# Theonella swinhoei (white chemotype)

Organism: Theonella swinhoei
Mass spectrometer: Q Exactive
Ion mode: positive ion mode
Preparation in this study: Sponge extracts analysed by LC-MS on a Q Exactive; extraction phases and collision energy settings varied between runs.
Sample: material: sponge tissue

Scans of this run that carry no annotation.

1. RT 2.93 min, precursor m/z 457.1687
peakList <- data.frame(mz = c(184.0901, 310.1150, 326.1097, 185.0975, 190.0507, 311.1176, 230.0955, 398.0946, 252.0771, 327.1128),
  intensity = c(100, 94, 61, 22, 18, 17, 14, 13, 13, 11))

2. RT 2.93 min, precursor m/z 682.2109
peakList <- data.frame(mz = c(252.0774, 149.0144, 208.0879, 253.0804, 165.0093, 230.0957, 145.0493, 268.0516, 190.0510, 204.0413),
  intensity = c(100, 11, 11, 11, 9, 7, 5, 4, 4, 4))

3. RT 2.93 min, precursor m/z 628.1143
peakList <- data.frame(mz = c(252.0773, 453.1213, 186.1056, 197.9807, 230.0949, 454.1251, 204.0412, 274.0590, 190.0511, 291.0688),
  intensity = c(100, 91, 26, 23, 21, 15, 11, 11, 10, 9))

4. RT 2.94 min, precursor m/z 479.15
peakList <- data.frame(mz = c(376.0867, 230.0955, 252.0773, 289.0183, 392.0814, 186.1056, 348.0916, 204.0416, 190.0505, 197.9806),
  intensity = c(100, 93, 88, 75, 58, 37, 32, 29, 28, 20))

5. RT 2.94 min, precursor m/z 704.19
peakList <- data.frame(mz = c(252.0775, 671.1984, 230.0956, 218.0570, 204.0410, 274.0594, 186.1054, 541.1774, 672.2025, 268.0508),
  intensity = c(100, 47, 44, 36, 36, 30, 21, 17, 16, 16))

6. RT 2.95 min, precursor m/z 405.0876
peakList <- data.frame(mz = c(230.0956, 186.1058, 252.0774, 231.0985, 176.1281, 127.0325, 60.0815, 218.0567, 187.1088, 253.0800),
  intensity = c(100, 46, 36, 13, 13, 10, 6, 6, 6, 5))

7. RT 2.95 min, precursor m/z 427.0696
peakList <- data.frame(mz = c(230.0957, 196.0751, 231.0986, 186.1059, 232.0909, 187.1092, 252.0775, 188.1016, 127.0325, 60.0815),
  intensity = c(100, 88, 73, 42, 36, 24, 15, 14, 9, 9))

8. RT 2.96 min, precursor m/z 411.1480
peakList <- data.frame(mz = c(230.0955, 186.1057, 196.0749, 215.1023, 231.0985, 217.1180, 216.0982, 127.0322, 216.1227, 60.0815),
  intensity = c(100, 35, 26, 12, 12, 7, 7, 6, 6, 6))

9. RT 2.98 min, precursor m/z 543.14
peakList <- data.frame(mz = c(196.0749, 218.0567, 136.0617, 174.0761, 348.0695, 457.0776, 197.0781, 201.0305, 174.1125, 160.0967),
  intensity = c(100, 33, 23, 9, 9, 6, 5, 3, 3, 3))

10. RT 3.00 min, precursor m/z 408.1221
peakList <- data.frame(mz = c(185.0980, 186.1053, 230.0954, 127.0325, 364.1320, 196.0749, 243.0585, 229.0876, 305.0585, 255.0949),
  intensity = c(100, 25, 22, 19, 15, 15, 14, 13, 10, 9))

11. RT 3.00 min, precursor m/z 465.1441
peakList <- data.frame(mz = c(196.0750, 378.0750, 362.0804, 406.0699, 159.0277, 287.0474, 197.0779, 218.0564, 197.9806, 421.1548),
  intensity = c(100, 24, 13, 12, 10, 9, 9, 8, 7, 7))

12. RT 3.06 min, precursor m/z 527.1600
peakList <- data.frame(mz = c(527.1566, 190.0507, 218.0570, 206.0239, 252.0767, 169.9858, 185.9592, 188.0911, 509.1467, 234.0317),
  intensity = c(100, 47, 18, 16, 14, 13, 9, 9, 8, 8))

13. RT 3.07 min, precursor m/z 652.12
peakList <- data.frame(mz = c(152.0567, 190.0509, 81.0341, 218.0565, 206.0247, 252.0776, 169.9859, 161.0602, 234.0311, 527.1592),
  intensity = c(100, 55, 45, 17, 16, 13, 7, 7, 6, 6))

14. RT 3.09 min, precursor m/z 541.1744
peakList <- data.frame(mz = c(541.1738, 190.0508, 509.1458, 136.0616, 218.0569, 169.9859, 206.0245, 252.0774, 428.0378, 197.9808),
  intensity = c(100, 44, 34, 22, 15, 10, 8, 7, 4, 4))

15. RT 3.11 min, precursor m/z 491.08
peakList <- data.frame(mz = c(190.0505, 365.1048, 169.9853, 218.0571, 491.0755, 190.0257, 164.9198, 206.0246, 252.0766, 316.9832),
  intensity = c(100, 51, 34, 28, 28, 19, 15, 11, 10, 10))

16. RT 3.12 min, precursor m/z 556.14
peakList <- data.frame(mz = c(190.0506, 126.0220, 169.9853, 206.0229, 218.0574, 298.0532, 252.0776, 164.9209, 231.0446, 234.0337),
  intensity = c(100, 58, 41, 33, 21, 19, 18, 11, 8, 7))

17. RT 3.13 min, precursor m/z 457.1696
peakList <- data.frame(mz = c(190.0506, 169.9855, 310.1136, 190.0259, 184.0900, 212.0075, 185.9596, 180.8943, 326.1110, 206.0250),
  intensity = c(100, 17, 16, 16, 15, 15, 11, 9, 7, 7))

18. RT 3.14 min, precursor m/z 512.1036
peakList <- data.frame(mz = c(190.0505, 169.9855, 218.0569, 190.0256, 206.0245, 212.0075, 252.0771, 176.0351, 191.0545, 365.1046),
  intensity = c(100, 85, 27, 18, 11, 11, 9, 5, 5, 5))

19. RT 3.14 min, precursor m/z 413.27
peakList <- data.frame(mz = c(169.9857, 190.0505, 168.0683, 218.0578, 206.0241, 190.0257, 164.9204, 185.9595, 168.0440, 226.0227),
  intensity = c(100, 80, 64, 31, 30, 27, 26, 25, 18, 18))

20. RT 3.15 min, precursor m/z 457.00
peakList <- data.frame(mz = c(190.0507, 310.1159, 190.0260, 169.9857, 184.0904, 212.0071, 326.1112, 176.0357, 206.0257, 185.9600),
  intensity = c(100, 18, 18, 17, 12, 11, 10, 8, 8, 8))

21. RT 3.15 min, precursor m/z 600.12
peakList <- data.frame(mz = c(190.0503, 453.1195, 475.1008, 169.9859, 541.1727, 206.0244, 252.0780, 176.0359, 190.0255, 514.1012),
  intensity = c(100, 59, 44, 37, 34, 22, 21, 12, 11, 10))

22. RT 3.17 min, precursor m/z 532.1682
peakList <- data.frame(mz = c(190.0506, 190.0262, 218.0567, 475.1011, 92.1063, 169.9858, 252.0774, 206.0244, 168.0682, 148.0036),
  intensity = c(100, 23, 15, 9, 8, 7, 4, 4, 4, 3))

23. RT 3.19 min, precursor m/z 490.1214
peakList <- data.frame(mz = c(190.0507, 365.1046, 218.0567, 190.0258, 148.0603, 366.1072, 168.0686, 169.9861, 176.0347, 212.0082),
  intensity = c(100, 100, 54, 39, 28, 19, 16, 10, 8, 7))

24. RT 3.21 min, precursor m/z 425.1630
peakList <- data.frame(mz = c(230.0954, 176.0349, 169.9853, 186.1053, 190.0499, 252.0779, 218.0566, 231.0985, 365.1058, 170.9697),
  intensity = c(100, 55, 51, 36, 30, 23, 18, 15, 9, 9))

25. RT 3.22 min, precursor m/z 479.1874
peakList <- data.frame(mz = c(138.0548, 204.0864, 168.0652, 186.0758, 126.0549, 144.0654, 190.0508, 205.0899, 139.0580, 218.0560),
  intensity = c(100, 78, 66, 57, 22, 19, 13, 8, 8, 8))

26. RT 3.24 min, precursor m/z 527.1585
peakList <- data.frame(mz = c(527.1572, 190.0504, 509.1465, 169.9854, 398.6509, 274.7623, 153.8086, 241.0149, 255.2094, 96.0568),
  intensity = c(100, 30, 10, 7, 6, 6, 5, 5, 5, 5))

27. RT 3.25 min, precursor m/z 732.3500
peakList <- data.frame(mz = c(639.2766, 312.1914, 556.2383, 538.2322, 348.1554, 167.0927, 405.1770, 313.1939, 539.2126, 714.3381),
  intensity = c(100, 64, 42, 27, 20, 19, 18, 17, 15, 8))

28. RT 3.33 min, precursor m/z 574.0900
peakList <- data.frame(mz = c(136.0616, 97.0289, 428.0377, 453.1215, 337.8665, 531.1950, 380.0151, 126.0543, 347.1810, 474.0306),
  intensity = c(100, 24, 20, 19, 7, 6, 6, 6, 5, 5))

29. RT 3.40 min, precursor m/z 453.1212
peakList <- data.frame(mz = c(453.1206, 347.0938, 291.0685, 129.0155, 179.0041, 118.0988, 60.0607),
  intensity = c(100, 48, 42, 7, 5, 4, 3))

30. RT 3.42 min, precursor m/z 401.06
peakList <- data.frame(mz = c(155.0102, 229.0469, 98.9844, 173.0207, 211.0362, 234.9769, 302.9113, 247.0569, 350.3566, 291.0034),
  intensity = c(100, 19, 19, 17, 16, 6, 5, 4, 4, 4))

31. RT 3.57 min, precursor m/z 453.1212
peakList <- data.frame(mz = c(453.1200, 347.0956, 291.0675, 218.0574, 333.8936, 229.0894, 162.1984, 182.9005, 78.0127),
  intensity = c(100, 55, 52, 16, 15, 8, 7, 6, 6))

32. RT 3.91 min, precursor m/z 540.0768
peakList <- data.frame(mz = c(509.1462, 275.9931, 523.1636, 347.0932, 257.9819, 379.1181, 126.0549, 174.0759, 130.1432, 334.2746),
  intensity = c(100, 63, 20, 19, 18, 14, 11, 11, 11, 10))

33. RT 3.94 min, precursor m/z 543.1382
peakList <- data.frame(mz = c(196.0749, 136.0617, 348.0697, 197.0780, 174.0760),
  intensity = c(100, 23, 11, 6, 4))

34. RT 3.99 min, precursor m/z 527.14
peakList <- data.frame(mz = c(196.0752, 136.0614, 218.0565, 509.1464, 174.0762, 126.0545, 160.0973, 188.0920, 138.0547, 128.0707),
  intensity = c(100, 54, 34, 27, 22, 16, 13, 10, 10, 9))

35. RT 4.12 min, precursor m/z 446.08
peakList <- data.frame(mz = c(299.0717, 317.0817, 300.0730, 335.0491, 130.0500, 271.0771, 253.0673, 349.1483, 410.1034, 318.0855),
  intensity = c(100, 36, 34, 33, 32, 26, 25, 20, 10, 9))

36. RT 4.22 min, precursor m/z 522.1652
peakList <- data.frame(mz = c(419.1007, 478.1742, 287.0490, 479.1816, 420.1037, 163.0373, 269.1922, 475.7874, 388.0987, 58.0659),
  intensity = c(100, 87, 39, 27, 27, 9, 7, 7, 7, 6))

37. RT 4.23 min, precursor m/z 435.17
peakList <- data.frame(mz = c(168.0686, 136.0618, 268.1038, 169.0726, 132.1029),
  intensity = c(100, 13, 13, 3, 3))

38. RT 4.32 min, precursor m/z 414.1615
peakList <- data.frame(mz = c(238.0931, 220.0822, 239.0966, 238.0696, 199.0591, 393.9898),
  intensity = c(100, 19, 12, 4, 3, 3))

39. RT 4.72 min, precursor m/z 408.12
peakList <- data.frame(mz = c(185.0979, 364.1339, 230.0960, 186.1052, 243.0594, 127.0330, 305.0586, 229.0890, 186.0757, 132.1022),
  intensity = c(100, 21, 19, 17, 14, 14, 12, 7, 4, 4))

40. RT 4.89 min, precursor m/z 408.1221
peakList <- data.frame(mz = c(185.0979, 186.1047, 230.0963, 127.0322, 229.0879, 243.0584, 364.1309, 140.0682, 305.0589, 81.0339),
  intensity = c(100, 20, 18, 15, 13, 13, 12, 10, 9, 8))

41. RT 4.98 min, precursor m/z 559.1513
peakList <- data.frame(mz = c(159.0276, 291.0696, 292.0733, 152.0556, 160.0309),
  intensity = c(100, 78, 11, 3, 2))

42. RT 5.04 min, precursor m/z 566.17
peakList <- data.frame(mz = c(152.0567, 298.0906, 159.0280, 291.0709, 245.2342, 159.8086, 97.9736, 68.0130, 74.9546, 51.9104),
  intensity = c(100, 25, 17, 16, 5, 4, 4, 4, 3, 3))

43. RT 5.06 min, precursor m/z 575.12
peakList <- data.frame(mz = c(306.0804, 307.0433, 174.0386, 307.0821, 291.0685, 159.0273, 137.0455, 175.0016, 308.0472),
  intensity = c(100, 44, 39, 14, 14, 14, 10, 4, 2))

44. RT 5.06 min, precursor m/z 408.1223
peakList <- data.frame(mz = c(185.0981, 230.0953, 127.0324, 364.1327, 140.0680, 186.1060, 243.0579, 229.0879, 60.0816, 305.0582),
  intensity = c(100, 20, 20, 18, 16, 16, 15, 13, 8, 7))

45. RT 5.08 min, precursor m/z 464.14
peakList <- data.frame(mz = c(159.0273, 291.0702, 196.0753, 92.1063, 137.0461, 292.0755, 332.2681, 331.9517, 281.0534, 143.1515),
  intensity = c(100, 71, 18, 17, 8, 5, 5, 5, 5, 5))

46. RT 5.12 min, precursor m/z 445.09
peakList <- data.frame(mz = c(290.9694, 220.9981, 176.0353, 239.0087, 137.0454, 176.0912, 272.9597, 291.0691, 308.9815, 159.0277),
  intensity = c(100, 56, 41, 37, 28, 23, 12, 10, 10, 10))

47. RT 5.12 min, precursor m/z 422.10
peakList <- data.frame(mz = c(137.0456, 224.0384, 159.0279, 291.0679, 311.0310, 290.9705, 92.1060, 154.0834, 329.0449, 342.3539),
  intensity = c(100, 69, 30, 21, 19, 11, 5, 4, 4, 3))

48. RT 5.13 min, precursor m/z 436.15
peakList <- data.frame(mz = c(168.0686, 159.0275, 168.0437, 291.0695, 138.0546, 137.0460, 59.0162),
  intensity = c(100, 33, 20, 17, 9, 8, 3))

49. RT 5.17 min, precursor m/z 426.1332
peakList <- data.frame(mz = c(185.0979, 186.1052, 230.0952, 159.0277, 291.0700, 92.0993, 137.0467, 61.9181, 55.0019, 187.8523),
  intensity = c(100, 39, 22, 13, 10, 8, 7, 7, 6, 5))

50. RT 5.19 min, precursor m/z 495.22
peakList <- data.frame(mz = c(495.2211, 262.1390, 147.1124, 185.0972, 207.1127, 84.0813, 170.0806, 291.0696, 284.8233, 140.9051),
  intensity = c(100, 46, 22, 19, 13, 8, 7, 7, 7, 6))

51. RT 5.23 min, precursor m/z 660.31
peakList <- data.frame(mz = c(136.0618, 366.2114, 332.0745, 216.0878, 152.0564, 92.1069, 367.2125, 556.3865, 647.7107, 471.3596),
  intensity = c(100, 44, 31, 15, 7, 7, 6, 5, 5, 4))

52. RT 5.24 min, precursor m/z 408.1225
peakList <- data.frame(mz = c(185.0980, 230.0955, 186.1055, 127.0325, 364.1324, 243.0584, 229.0876, 305.0583, 60.0815, 365.1348),
  intensity = c(100, 22, 22, 18, 16, 15, 14, 11, 7, 5))

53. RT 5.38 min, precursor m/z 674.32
peakList <- data.frame(mz = c(366.2112, 230.0959, 367.2160, 674.3160, 186.1058, 265.0846, 557.3242, 366.1654, 389.7824, 497.7043),
  intensity = c(100, 32, 18, 18, 7, 6, 5, 4, 4, 4))

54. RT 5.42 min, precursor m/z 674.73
peakList <- data.frame(mz = c(366.2116, 367.2150, 230.0956, 186.1055, 206.1383),
  intensity = c(100, 17, 11, 4, 2))

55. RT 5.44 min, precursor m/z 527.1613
peakList <- data.frame(mz = c(159.0276, 275.0748, 137.0458, 188.0911, 160.0975, 160.0317, 188.1282, 276.0776, 138.0907, 264.1608),
  intensity = c(100, 27, 16, 13, 4, 3, 3, 2, 2, 2))

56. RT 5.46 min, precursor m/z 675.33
peakList <- data.frame(mz = c(366.2114, 367.2141, 230.0952, 206.1381, 368.2165, 126.0553, 316.0506, 138.0550, 247.8004, 122.9869),
  intensity = c(100, 32, 15, 5, 5, 4, 4, 3, 3, 3))

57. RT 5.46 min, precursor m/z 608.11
peakList <- data.frame(mz = c(112.0507, 192.0764, 152.0566, 344.9686, 216.0881, 280.1011, 138.0548, 132.1554),
  intensity = c(100, 55, 29, 7, 6, 6, 6, 6))

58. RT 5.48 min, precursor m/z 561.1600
peakList <- data.frame(mz = c(481.2019, 305.1697, 482.2049),
  intensity = c(100, 32, 25))

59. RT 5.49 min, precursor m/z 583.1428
peakList <- data.frame(mz = c(444.1108, 445.1145, 190.0709, 503.1726, 268.0782, 211.1702, 207.1685, 85.0510, 142.0856, 95.9035),
  intensity = c(100, 21, 11, 6, 6, 4, 4, 4, 4, 4))

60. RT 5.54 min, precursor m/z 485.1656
peakList <- data.frame(mz = c(185.0980, 441.1747, 229.0877, 136.0757, 441.6776, 186.1047, 318.1267, 182.0809, 442.1780, 126.0248),
  intensity = c(100, 32, 23, 20, 16, 15, 11, 10, 9, 6))

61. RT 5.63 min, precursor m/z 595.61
peakList <- data.frame(mz = c(112.0507, 192.0773, 187.1086, 136.0623, 92.1070, 110.0604, 170.0820, 113.0546, 128.0707, 479.8700),
  intensity = c(100, 23, 10, 5, 4, 4, 4, 4, 3, 3))

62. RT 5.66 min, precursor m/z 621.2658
peakList <- data.frame(mz = c(138.0548, 173.0919, 302.1340, 534.2404, 262.1392, 204.0863, 391.1821, 168.0653, 186.0757, 445.1924),
  intensity = c(100, 99, 96, 87, 67, 49, 47, 30, 29, 25))

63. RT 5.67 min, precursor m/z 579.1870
peakList <- data.frame(mz = c(535.1965, 536.1987, 287.0482, 185.0984, 476.1265, 579.1876, 60.0816, 136.0758, 305.0593, 186.1063),
  intensity = c(100, 32, 22, 13, 8, 7, 5, 4, 3, 3))

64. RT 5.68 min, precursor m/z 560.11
peakList <- data.frame(mz = c(560.1078, 431.0655, 542.0986, 543.0861, 84.0812, 129.1020, 515.0875, 432.0662, 92.0994, 362.0429),
  intensity = c(100, 30, 15, 8, 8, 7, 7, 7, 4, 2))

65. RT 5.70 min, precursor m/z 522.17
peakList <- data.frame(mz = c(478.1747, 479.1777, 287.0482, 185.0979, 419.1012, 247.1279, 118.0863, 305.0584, 186.1058),
  intensity = c(100, 31, 13, 6, 6, 6, 4, 3, 3))

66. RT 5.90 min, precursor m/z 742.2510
peakList <- data.frame(mz = c(185.0979, 698.2594, 639.1861, 287.0477, 186.1063, 699.2603, 344.0703, 305.0595, 640.1894, 655.1779),
  intensity = c(100, 86, 78, 55, 38, 31, 24, 23, 21, 20))

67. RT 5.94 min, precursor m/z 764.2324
peakList <- data.frame(mz = c(536.1512, 677.1639, 535.1418, 430.1088, 537.1556, 678.1669, 705.1571, 112.0507, 492.1566, 662.1732),
  intensity = c(100, 70, 46, 40, 31, 29, 9, 7, 7, 6))

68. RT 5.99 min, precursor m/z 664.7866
peakList <- data.frame(mz = c(147.0915, 359.0995, 456.7228, 148.0952, 360.1039, 389.1065, 437.1536, 129.1026, 566.1987, 457.2269),
  intensity = c(100, 45, 10, 10, 7, 5, 5, 4, 4, 4))

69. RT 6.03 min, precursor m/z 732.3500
peakList <- data.frame(mz = c(312.1911, 639.2768, 313.1941, 556.2402, 215.1386, 348.1540, 405.1770, 538.2291, 167.0924, 314.1344),
  intensity = c(100, 28, 23, 12, 11, 7, 6, 5, 5, 5))

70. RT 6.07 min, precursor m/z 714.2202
peakList <- data.frame(mz = c(362.0796, 168.0765, 363.0829, 126.0550, 127.0322, 202.0643, 419.1007, 583.7259),
  intensity = c(100, 44, 17, 3, 3, 3, 2, 2))

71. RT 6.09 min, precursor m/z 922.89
peakList <- data.frame(mz = c(138.0549, 204.0865, 186.0758, 168.0654, 302.1339, 173.0919, 534.2407, 701.2978, 605.2778, 790.3468),
  intensity = c(100, 80, 41, 34, 32, 25, 19, 17, 16, 15))

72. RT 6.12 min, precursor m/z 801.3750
peakList <- data.frame(mz = c(801.3713, 597.2607, 385.1833, 255.1083, 573.3000, 213.0873, 598.2661, 70.0659, 312.1573, 575.3015),
  intensity = c(100, 57, 40, 22, 13, 9, 8, 7, 7, 6))

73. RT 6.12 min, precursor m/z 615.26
peakList <- data.frame(mz = c(138.0548, 204.0864, 168.0655, 186.0757, 144.0652, 302.1352, 516.2318, 605.2804, 173.0919, 139.0584),
  intensity = c(100, 55, 35, 27, 17, 10, 9, 8, 4, 4))

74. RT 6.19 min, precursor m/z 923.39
peakList <- data.frame(mz = c(138.0547, 204.0863, 186.0758, 168.0652, 790.3484, 144.0652, 302.1339, 173.0922, 373.1732, 778.3736),
  intensity = c(100, 75, 41, 40, 13, 12, 9, 9, 8, 8))

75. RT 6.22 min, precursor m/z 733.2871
peakList <- data.frame(mz = c(348.1546, 639.2748, 556.2404, 167.0926, 405.1763, 539.2129, 640.2811, 499.2177, 538.2272, 349.1584),
  intensity = c(100, 65, 52, 49, 37, 25, 21, 19, 17, 16))

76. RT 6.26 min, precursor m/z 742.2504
peakList <- data.frame(mz = c(698.2585, 699.2628, 639.1884, 287.0485, 535.1947, 611.1908, 305.0586, 185.0979, 640.1898, 186.1056),
  intensity = c(100, 43, 32, 17, 16, 14, 14, 13, 12, 9))

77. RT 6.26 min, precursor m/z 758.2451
peakList <- data.frame(mz = c(714.2549, 715.2571, 493.1502, 655.1835, 287.0500, 494.1539, 186.1059, 642.5319, 423.3029, 192.0277),
  intensity = c(100, 40, 26, 13, 10, 8, 8, 8, 8, 7))

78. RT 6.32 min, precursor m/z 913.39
peakList <- data.frame(mz = c(138.0549, 204.0865, 186.0757, 126.0548, 168.0650, 144.0652, 774.1516, 719.2974, 673.7779, 329.1322),
  intensity = c(100, 73, 34, 32, 31, 17, 11, 11, 10, 9))

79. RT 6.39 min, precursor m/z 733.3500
peakList <- data.frame(mz = c(639.2761, 556.2394, 640.2789, 167.0925, 348.1546, 405.1763, 714.3342, 539.2152, 557.2422, 538.2301),
  intensity = c(100, 52, 40, 37, 35, 25, 20, 19, 17, 15))

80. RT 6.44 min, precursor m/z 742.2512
peakList <- data.frame(mz = c(698.2582, 699.2584, 639.1860, 493.1512, 129.1027, 287.0492, 294.0921, 92.0996, 147.0443, 611.1900),
  intensity = c(100, 42, 24, 23, 15, 15, 13, 12, 9, 9))

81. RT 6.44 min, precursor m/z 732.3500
peakList <- data.frame(mz = c(639.2767, 556.2395, 167.0926, 348.1547, 714.3356, 405.1763, 538.2291, 539.2132, 527.2125, 499.2180),
  intensity = c(100, 45, 32, 26, 21, 20, 14, 14, 11, 11))

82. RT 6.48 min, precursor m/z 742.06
peakList <- data.frame(mz = c(698.2587, 699.2622, 129.1021, 639.1857, 597.2624, 611.1923, 640.1891, 240.1339, 287.0491, 493.1525),
  intensity = c(100, 39, 15, 11, 6, 5, 4, 4, 3, 3))

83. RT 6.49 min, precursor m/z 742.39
peakList <- data.frame(mz = c(698.2589, 699.2618, 129.1021, 639.1865, 597.2615, 611.1921, 640.1919, 287.0465, 493.1512, 240.1337),
  intensity = c(100, 52, 17, 12, 7, 6, 5, 4, 4, 4))

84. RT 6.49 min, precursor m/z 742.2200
peakList <- data.frame(mz = c(698.2590, 699.2624, 129.1022, 639.1872, 597.2615, 611.1908, 640.1890, 696.3298, 240.1335, 493.1491),
  intensity = c(100, 43, 14, 12, 7, 6, 4, 4, 3, 3))

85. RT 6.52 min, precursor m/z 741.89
peakList <- data.frame(mz = c(698.2585, 699.2620, 129.1022, 639.1844, 597.2601, 240.1338, 696.3350, 493.1502, 598.2646, 640.1866),
  intensity = c(100, 27, 25, 14, 10, 8, 6, 5, 4, 4))

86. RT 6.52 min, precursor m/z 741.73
peakList <- data.frame(mz = c(698.2584, 129.1022, 699.2615, 597.2612, 639.1872, 240.1335, 696.3354, 493.1484, 598.2640, 611.1896),
  intensity = c(100, 26, 19, 14, 13, 7, 6, 5, 4, 4))

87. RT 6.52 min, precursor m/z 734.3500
peakList <- data.frame(mz = c(639.2761, 640.2793, 556.2393, 348.1545, 405.1760, 557.2427, 539.2168, 167.0956, 538.2291, 499.2174),
  intensity = c(100, 53, 52, 39, 26, 22, 20, 19, 17, 14))

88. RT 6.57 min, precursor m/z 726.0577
peakList <- data.frame(mz = c(726.0601, 682.2657, 597.2603, 547.8337, 720.0538, 683.2675, 261.1447, 623.1837, 385.1853, 275.2066),
  intensity = c(100, 49, 48, 36, 34, 19, 16, 15, 15, 15))

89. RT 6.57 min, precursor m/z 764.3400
peakList <- data.frame(mz = c(700.3407, 764.3374, 668.3140, 701.3442, 732.3154, 669.3145, 733.3203, 641.2883, 129.1023, 261.1434),
  intensity = c(100, 66, 56, 42, 34, 24, 14, 4, 3, 3))

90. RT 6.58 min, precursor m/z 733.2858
peakList <- data.frame(mz = c(167.0925, 348.1544, 556.2399, 639.2754, 405.1749, 539.2159, 499.2159, 168.0958, 264.1462, 640.2789),
  intensity = c(100, 55, 34, 33, 26, 16, 14, 11, 11, 11))

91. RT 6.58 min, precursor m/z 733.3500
peakList <- data.frame(mz = c(639.2763, 556.2396, 167.0925, 640.2792, 348.1547, 714.3349, 405.1761, 538.2297, 715.3546, 539.2166),
  intensity = c(100, 52, 51, 40, 35, 28, 24, 16, 16, 15))

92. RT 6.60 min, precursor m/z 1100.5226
peakList <- data.frame(mz = c(1100.5167, 597.2623, 906.9585, 494.1277, 723.0938, 832.3339, 440.3688, 463.3505, 275.1032, 96.9015),
  intensity = c(100, 20, 6, 6, 6, 6, 6, 5, 5, 5))

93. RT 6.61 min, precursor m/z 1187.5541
peakList <- data.frame(mz = c(1187.5515, 597.2595, 385.1837, 959.4792, 1169.5581, 255.1083, 960.4902, 912.3944, 1011.4803, 704.8957),
  intensity = c(100, 13, 8, 7, 3, 3, 3, 2, 2, 2))

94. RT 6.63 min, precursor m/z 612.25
peakList <- data.frame(mz = c(261.1440, 132.1018, 86.0968, 244.1169, 202.1075, 262.1465, 317.0728, 220.0601, 129.1022, 110.0717),
  intensity = c(100, 62, 22, 10, 10, 10, 8, 5, 5, 5))

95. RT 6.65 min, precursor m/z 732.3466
peakList <- data.frame(mz = c(167.0926, 264.1451, 360.1776, 714.3351, 120.0808, 715.3358, 168.0968, 292.1325, 550.2409, 195.0760),
  intensity = c(100, 16, 10, 9, 6, 5, 5, 5, 4, 4))

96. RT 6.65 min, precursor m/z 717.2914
peakList <- data.frame(mz = c(623.2810, 540.2443, 522.2347, 624.2849, 483.2229, 541.2463, 511.2181, 523.2308, 578.2598, 70.0657),
  intensity = c(100, 85, 42, 38, 32, 23, 22, 21, 18, 11))

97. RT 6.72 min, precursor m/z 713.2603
peakList <- data.frame(mz = c(536.2132, 518.2024, 507.1881, 479.1912, 564.2081, 619.2458, 519.1978, 537.2171, 620.2527, 70.0657),
  intensity = c(100, 76, 47, 47, 39, 36, 27, 26, 18, 17))

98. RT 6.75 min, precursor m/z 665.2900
peakList <- data.frame(mz = c(147.0914, 359.0990, 261.1438, 129.1024, 148.0948, 244.0933, 456.7248, 132.1021, 360.1021, 136.0758),
  intensity = c(100, 35, 14, 12, 12, 4, 4, 4, 4, 4))

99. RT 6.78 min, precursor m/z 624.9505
peakList <- data.frame(mz = c(597.2630, 598.2660, 382.6984, 129.1021, 357.6716, 362.2387, 261.1438, 234.1447, 199.0712, 385.1839),
  intensity = c(100, 34, 31, 29, 22, 13, 11, 10, 9, 9))

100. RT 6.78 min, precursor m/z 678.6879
peakList <- data.frame(mz = c(636.2576, 261.1445, 597.2604, 147.0916, 635.2562, 359.1006, 184.0897, 147.0436, 183.1498, 163.0388),
  intensity = c(100, 17, 12, 11, 10, 9, 8, 7, 6, 6))
